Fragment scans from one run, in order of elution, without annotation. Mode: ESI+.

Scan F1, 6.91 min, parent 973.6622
(104.1050 125), (184.0697 70), (424.3389 41), (464.3156 152),
(465.3119 42), (480.3420 118), (502.3150 81), (504.3316 40),
(508.2768 64), (508.3721 318), (509.3753 92), (510.3509 1000),
(511.3544 330), (512.3600 73), (530.3586 55), (532.3286 54),
(533.3499 46), (570.3461 70)

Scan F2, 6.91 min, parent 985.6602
(104.1078 349), (184.0743 161), (443.2498 51), (464.3166 302),
(465.3271 72), (480.3419 665), (481.3461 121), (482.3549 52),
(502.3157 195), (503.3244 176), (506.3531 80), (508.3707 151),
(509.3791 107), (510.3582 275), (511.3438 88), (520.3328 63),
(522.2880 62), (522.3527 1000), (523.3566 261), (530.3337 75),
(532.3396 73), (544.3336 92), (548.3234 72), (548.3641 291),
(549.3656 106), (570.3607 90), (571.3611 50), (890.4549 57)

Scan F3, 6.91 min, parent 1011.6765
(104.1090 136), (184.0733 176), (438.2935 67), (480.3498 59),
(502.3177 119), (503.3248 66), (510.3605 59), (530.3527 107),
(532.3368 149), (544.3401 50), (548.3691 1000), (549.3737 327),
(570.3418 46), (571.3447 54)

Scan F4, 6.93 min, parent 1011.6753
(104.1058 162), (184.0767 88), (438.3006 81), (502.3210 100),
(503.3268 60), (504.3355 65), (506.3618 73), (508.3699 65),
(510.3444 44), (532.3398 213), (548.2872 46), (548.3669 1000),
(549.3706 487), (550.3734 65), (570.3510 184), (571.3484 56)

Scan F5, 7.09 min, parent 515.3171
(98.9840 58), (104.1069 237), (106.0546 61), (124.1264 67),
(125.1006 60), (135.0031 56), (138.0683 66), (145.0708 52),
(146.9830 161), (164.9984 62), (177.0540 53), (184.0715 53),
(215.1648 53), (223.1571 53), (240.0625 56), (255.1122 55),
(255.2268 296), (256.2286 115), (259.0808 62), (281.1677 54),
(312.2856 401), (313.2885 130), (327.2952 138), (328.2903 93),
(457.2699 196), (459.2461 196), (460.2400 64), (515.3156 1000)

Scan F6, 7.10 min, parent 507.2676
(86.1016 70), (95.0842 78), (101.0603 63), (104.1085 152),
(109.1041 206), (112.0968 68), (120.9665 107), (132.9873 56),
(135.1234 60), (140.0663 55), (144.0830 75), (168.1360 57),
(176.9917 236), (177.9951 56), (184.0741 1000), (195.0023 671),
(221.2309 69), (239.2411 65), (242.1133 64), (269.0368 202),
(313.2706 559), (337.2771 153), (339.2878 77), (342.2984 109),
(354.3146 57), (415.2148 213), (504.3459 56), (507.2699 234)

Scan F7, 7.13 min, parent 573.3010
(95.0861 70), (98.9848 55), (104.1085 258), (155.0108 62),
(184.0739 1000), (185.0731 77), (239.2329 73), (260.1133 44),
(313.2726 568), (314.2820 70)

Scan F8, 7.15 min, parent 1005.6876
(184.0730 604), (341.2998 85), (342.3138 50), (482.3178 155),
(483.3167 59), (484.3268 43), (504.3030 141), (522.3530 67),
(524.3682 1000), (525.3687 309), (526.2855 451), (526.3651 62),
(527.2884 120)

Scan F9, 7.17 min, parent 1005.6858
(104.1079 45), (184.0712 381), (185.0773 54), (341.3037 67),
(482.3263 94), (483.3333 58), (504.2976 136), (505.3130 49),
(522.3592 51), (524.3685 1000), (525.3232 42), (525.3724 227),
(526.2823 512), (527.2854 124), (529.2650 55)

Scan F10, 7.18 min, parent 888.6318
(216.0601 65), (313.2701 117), (341.3027 542), (342.3058 179),
(421.2715 58), (464.3077 215), (465.3094 51), (482.3219 1000),
(483.3272 361), (484.3268 73)

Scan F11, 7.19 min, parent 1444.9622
(482.3208 1000), (483.3249 295), (963.6403 224), (964.6408 95)

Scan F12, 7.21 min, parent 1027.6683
(104.1083 101), (487.2770 61), (524.3713 94), (546.3499 1000),
(547.3540 289), (548.3585 53)

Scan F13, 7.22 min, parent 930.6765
(104.1073 108), (184.0746 123), (524.3692 1000), (525.3733 303),
(526.3762 73), (546.3538 79)

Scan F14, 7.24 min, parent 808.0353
(104.1076 122), (184.0717 81), (487.2758 72), (546.3508 1000),
(547.3530 343), (548.3600 43)

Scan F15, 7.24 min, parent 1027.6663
(104.1076 114), (487.2759 69), (524.3657 126), (546.3519 1000),
(547.3524 276)

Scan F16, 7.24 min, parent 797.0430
(104.1065 127), (184.0724 42), (487.2758 67), (524.3672 802),
(525.3704 254), (526.3759 42), (546.3505 1000), (547.3534 300),
(548.3541 58)

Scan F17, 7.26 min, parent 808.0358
(104.1081 129), (184.0716 80), (487.2736 64), (546.3500 1000),
(547.3546 301), (548.3553 51)

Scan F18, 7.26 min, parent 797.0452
(104.1072 87), (184.0721 59), (487.2750 102), (524.3682 869),
(525.3697 322), (526.3701 84), (546.3506 1000), (547.3538 290),
(548.3541 57)

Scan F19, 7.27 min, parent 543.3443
(104.1077 351), (146.9819 48), (487.2768 1000), (488.2782 75)

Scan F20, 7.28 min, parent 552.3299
(104.1073 93), (184.0727 1000), (185.0766 52), (300.0181 60),
(302.0147 46), (314.0356 68), (506.3583 88), (507.3657 57),
(524.2635 51), (524.3724 141), (525.3682 61), (550.3870 54)

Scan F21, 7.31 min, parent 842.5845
(104.1070 306), (487.2800 284), (488.2830 130), (546.3500 1000),
(547.3557 361)

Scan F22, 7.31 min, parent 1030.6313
(104.1074 111), (184.0782 41), (487.2823 44), (524.3691 559),
(525.3771 152), (546.3503 1000), (547.3550 308), (548.3611 54)

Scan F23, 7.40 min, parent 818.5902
(155.0094 76), (184.0724 176), (294.3131 271), (295.3192 77),
(312.3263 180), (448.3149 169), (466.3263 1000), (467.3295 268),
(468.3267 83)

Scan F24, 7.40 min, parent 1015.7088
(104.1063 44), (184.0723 69), (546.3549 114), (547.3525 80),
(550.3838 1000), (551.3832 263), (552.3855 54)

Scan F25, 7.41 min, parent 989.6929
(104.1079 114), (184.0749 80), (466.3236 274), (467.3329 45),
(524.3687 1000), (525.3727 384), (526.3705 74)

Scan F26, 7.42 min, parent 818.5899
(155.0090 48), (184.0720 199), (198.0524 48), (294.3146 259),
(312.3230 204), (448.3135 136), (466.3250 1000), (467.3298 299)

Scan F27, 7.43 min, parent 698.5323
(344.2603 86), (345.2318 48), (346.2684 1000), (347.2715 167),
(375.2477 207), (376.2486 56)

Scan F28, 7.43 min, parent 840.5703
(135.0012 67), (145.9973 77), (229.1500 51), (375.2326 41),
(427.2527 100), (445.2659 890), (446.2656 174), (466.3303 63),
(488.3086 1000), (489.3116 261), (490.3156 75)

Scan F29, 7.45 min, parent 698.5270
(344.2598 338), (345.2319 178), (346.2676 1000), (347.2155 97),
(347.2733 224), (348.2693 55), (375.2465 262), (376.2458 66)

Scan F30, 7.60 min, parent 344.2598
(84.0826 42), (85.0107 48), (86.9926 72), (87.0288 46),
(88.0231 61), (93.0681 62), (95.0871 189), (96.0904 42),
(99.0300 56), (101.0429 223), (105.0346 41), (109.1029 50),
(116.0559 151), (121.1065 66), (135.1181 70), (137.1360 66),
(151.1445 47), (219.2067 73), (240.2657 1000), (241.2618 74),
(252.2670 74), (255.2160 45), (265.2726 54), (298.2556 369),
(300.2526 52), (344.2583 77)

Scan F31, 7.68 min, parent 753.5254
(146.9838 41), (184.0736 842), (351.2578 66), (425.2654 1000),
(426.2677 280), (427.2712 56)

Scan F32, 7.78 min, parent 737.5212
(184.0739 181), (245.2289 92), (252.1255 58), (253.1225 43),
(263.2372 228), (264.2427 69), (337.2696 132), (377.2642 665),
(378.2686 1000), (379.2712 944), (380.2727 292), (383.2431 874),
(383.7457 404), (384.2412 435), (384.7454 141), (385.2399 90),
(411.2022 214), (412.2069 52), (413.1983 74)

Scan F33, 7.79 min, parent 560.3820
(94.0793 93), (109.1037 123), (137.1330 201), (148.1167 117),
(151.1515 113), (175.1433 97), (215.0241 123), (229.0369 148),
(231.0287 98), (235.0118 92), (243.0193 105), (245.0151 157),
(245.2271 180), (263.2363 1000), (271.0388 106), (284.0868 97),
(301.0720 189), (313.0910 169), (317.0831 88), (337.2721 199),
(356.1419 89), (356.1797 109), (383.2065 160), (383.7494 225),
(385.1960 87), (411.1997 400), (412.2125 142), (413.2010 98)

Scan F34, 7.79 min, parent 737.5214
(184.0722 146), (245.2251 103), (252.1286 60), (263.2350 287),
(264.2379 60), (337.2707 102), (338.2738 44), (377.2639 608),
(378.2674 1000), (379.2698 750), (380.2735 223), (383.2428 759),
(383.7448 337), (384.2414 336), (384.7415 181), (385.2420 96),
(411.2014 172), (412.2045 46), (413.1996 88)

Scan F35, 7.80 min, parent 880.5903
(88.0413 54), (106.0506 200), (155.0091 137), (173.0154 42),
(242.0422 60), (260.0489 107), (305.9807 47), (341.3020 1000),
(342.3055 227), (354.2956 99), (421.2690 345), (422.2732 96),
(423.2774 45), (508.3082 208), (509.2982 55), (526.3110 522),
(527.3159 113)

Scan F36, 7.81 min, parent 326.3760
(184.2050 77), (186.2207 718), (187.2245 90), (326.3753 1000)

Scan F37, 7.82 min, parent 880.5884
(106.0524 87), (155.0076 47), (260.0506 153), (267.2675 47),
(305.9770 45), (341.3028 1000), (342.3063 227), (343.3091 47),
(354.2931 67), (421.2682 371), (422.2676 43), (423.2708 47),
(508.3013 264), (509.3020 69), (526.3138 398), (527.3229 79),
(528.3168 47)

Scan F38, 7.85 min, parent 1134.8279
(86.0964 42), (185.0793 42), (251.1590 44), (263.2343 49),
(377.2720 42), (429.2045 45), (526.3019 55), (532.3300 55),
(645.2862 44), (721.4924 97), (763.1450 42), (780.5490 1000),
(781.2690 51), (781.5466 532), (782.5563 312), (782.6146 40)

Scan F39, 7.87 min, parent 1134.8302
(377.2623 49), (721.4855 113), (780.5528 1000), (781.5572 409),
(782.5562 171)

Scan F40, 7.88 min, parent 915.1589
(245.2265 98), (263.2362 397), (264.2399 71), (313.0927 41),
(337.2726 137), (355.2846 92), (377.2652 68), (381.7437 57),
(383.2431 1000), (383.7454 360), (384.2429 363), (384.7438 206),
(385.2439 78), (411.2020 333), (412.2029 80), (413.2037 149),
(414.2077 55), (560.3847 293), (560.8827 201), (561.3795 133),
(561.8792 88), (562.3925 73)

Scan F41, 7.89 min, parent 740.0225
(95.0873 43), (184.0708 44), (231.0119 48), (245.2261 264),
(246.2318 82), (257.0297 58), (263.2344 1000), (264.2373 183),
(265.2531 59), (313.0904 110), (315.0881 45), (337.2728 344),
(338.2771 98), (339.1842 59), (355.2830 68), (383.2010 87),
(383.2437 227), (383.7416 145), (384.2393 205), (384.7452 71),
(387.1657 53), (408.2051 53), (409.1829 44), (411.1989 585),
(412.2067 175), (413.1988 379), (414.2014 110), (415.2093 95)

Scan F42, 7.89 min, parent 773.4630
(146.9834 59), (184.0719 1000), (185.0111 66), (185.0762 145),
(229.0363 65), (265.2570 75), (331.1624 147), (334.1609 60),
(346.1579 71), (347.1653 257), (363.1703 76), (365.1736 71),
(371.1663 142), (372.1640 80), (373.1733 93), (380.1625 68),
(393.1630 61), (403.1952 109), (404.2071 108), (405.2096 113),
(419.1767 111), (419.2633 70), (421.1984 101), (421.2579 118),
(438.2007 89), (588.3451 64), (628.5462 104), (702.4188 65)

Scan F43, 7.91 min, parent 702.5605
(184.0727 354), (185.0740 79), (346.2647 48), (347.1920 300),
(348.1996 52), (348.2867 1000), (349.2488 56), (349.2910 262),
(350.2908 72), (377.2645 504), (378.2632 65)

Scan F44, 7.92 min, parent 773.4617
(171.1090 76), (180.1041 64), (184.0733 1000), (185.0715 154),
(207.1067 70), (209.0906 52), (219.0543 50), (245.2306 53),
(267.0668 76), (305.1015 66), (306.2661 59), (309.1319 73),
(327.3653 77), (331.1680 114), (337.1922 55), (339.2876 52),
(347.1600 64), (347.1990 130), (348.1624 56), (357.1785 68),
(361.1458 105), (404.1894 92), (406.2124 109), (407.2092 67),
(416.2896 72), (419.2390 97), (421.1953 66), (743.4225 64)

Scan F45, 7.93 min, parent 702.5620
(184.0720 402), (185.0757 41), (337.2776 58), (347.1970 273),
(348.1931 109), (348.2837 1000), (349.2887 228), (350.2889 55),
(377.2667 410), (378.2662 87)

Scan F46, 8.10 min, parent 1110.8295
(721.4666 104), (778.5566 52), (780.5493 1000), (781.4051 43),
(781.5417 554), (782.5513 226), (783.5626 62)

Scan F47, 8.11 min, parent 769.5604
(148.1041 65), (164.0078 77), (173.1541 58), (184.0711 1000),
(185.0805 76), (185.1170 64), (191.1261 88), (203.1710 69),
(205.1330 54), (207.0534 63), (313.2707 80), (323.1522 81),
(354.2507 73), (407.2787 57), (437.1850 63), (438.2201 91),
(449.3354 65), (495.2679 58), (501.3055 53), (572.3966 59),
(597.4671 60), (626.5048 63), (627.5323 99), (628.5352 113),
(652.4097 53), (758.5752 132), (766.5626 132), (767.4165 66)

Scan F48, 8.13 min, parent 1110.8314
(184.0660 83), (721.4360 63), (721.4811 62), (722.4724 52),
(754.5342 55), (780.5500 1000), (781.5504 498), (782.5514 100)

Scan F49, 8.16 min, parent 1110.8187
(721.4718 78), (722.4745 41), (780.5490 1000), (781.5490 492),
(782.5585 188)

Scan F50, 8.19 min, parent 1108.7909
(721.4741 68), (780.5499 1000), (781.5551 460), (782.5585 165)

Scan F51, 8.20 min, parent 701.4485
(184.0728 179), (373.2089 1000), (374.2112 299)

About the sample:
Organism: Mus musculus
Mass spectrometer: maXis 4G
Sample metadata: treatment: glycocholic acid gavage; material: stomach; extract: methanol-water (7:3)
Study: Bile acids gavage experiment
Tags: bile acids, mice
MassIVE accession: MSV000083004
